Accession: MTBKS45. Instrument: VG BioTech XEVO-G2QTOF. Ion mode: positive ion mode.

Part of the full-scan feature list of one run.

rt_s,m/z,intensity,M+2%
159,471.200,2.8e2,-
159,171.994,3.5e2,-
160,186.962,4.5e2,-
161,128.951,2.9e2,-
161,141.961,3.4e2,-
161,111.020,4.4e2,-
162,538.194,5.1e2,-
162,284.990,2.7e2,-
162,130.966,4.4e2,-
162,141.961,3.0e2,-
163,284.996,3.7e2,-
163,279.094,2.7e2,-
163,113.963,3.2e2,-
163,141.959,3.8e2,-
164,284.992,3.9e2,-
165,182.984,3.6e2,-
165,532.158,3.6e2,-
166,199.989,2.6e2,-
166,130.967,4.4e2,-
166,159.965,2.7e2,-
167,110.020,5.1e2,-
168,128.950,3.2e2,-
168,182.990,3.0e2,-
168,175.119,2.9e2,-
169,141.960,3.1e2,-
169,158.002,4.4e2,-
169,110.022,3.0e2,-
169,413.145,3.2e2,-
169,141.957,3.0e2,-
169,162.039,4.9e2,-
169,146.060,3.2e2,-
169,158.006,2.7e2,-
170,206.100,5.0e2,-
170,207.069,2.7e2,-
170,529.235,2.7e2,-
170,475.975,3.2e2,-
171,475.982,5.2e2,-
171,546.197,3.8e2,-
171,326.086,3.3e2,-
171,207.064,3.0e2,-
171,164.034,3.0e2,-
171,196.045,2.7e2,-
171,380.063,4.3e2,-
171,763.172,3.0e2,-
171,117.091,3.0e2,-
171,399.122,3.7e2,-
171,536.145,5.9e2,-
171,396.020,2.7e2,-
171,763.156,6.3e2,-
171,616.083,3.9e2,-
171,128.051,3.2e2,-
172,325.097,6.0e2,-
172,164.037,5.0e2,-
172,474.972,4.2e2,-
172,765.156,2.7e2,-
172,307.168,2.9e2,-
172,380.057,4.0e2,-
173,181.054,5.0e2,-
173,326.086,3.2e2,-
173,196.049,2.8e2,-
173,380.061,4.0e2,-
173,155.034,4.6e2,-
173,475.985,4.2e2,-
173,207.063,3.2e2,-
173,205.095,3.8e2,-
174,158.005,3.2e2,-
174,182.985,4.2e2,-
175,191.037,2.8e2,-
175,130.966,4.1e2,-
175,395.011,3.7e2,-
175,199.989,3.4e2,-
175,342.112,3.4e2,-
176,279.135,4.2e2,-
176,141.959,3.3e2,-
177,128.950,3.0e2,-
177,175.121,2.7e2,-
177,207.066,3.3e2,-
177,224.095,2.7e2,-
177,158.080,3.1e2,-
177,180.048,2.7e2,-
178,171.993,4.0e2,-
179,141.959,3.1e2,-
179,158.004,4.5e2,-
179,207.069,3.2e2,-
179,179.110,3.9e2,-
179,381.176,3.4e2,-
179,283.176,5.5e2,-
179,130.966,5.3e2,-
179,111.020,5.2e2,-
179,110.020,5.3e2,-
179,128.950,2.8e2,-
179,130.968,4.3e2,-
181,182.985,3.0e2,-
181,130.969,3.1e2,-
181,404.155,6.4e2,-
181,186.954,3.9e2,-
181,440.053,3.0e2,-
182,467.073,4.9e2,-
182,175.038,3.8e2,-
182,185.122,2.9e2,-
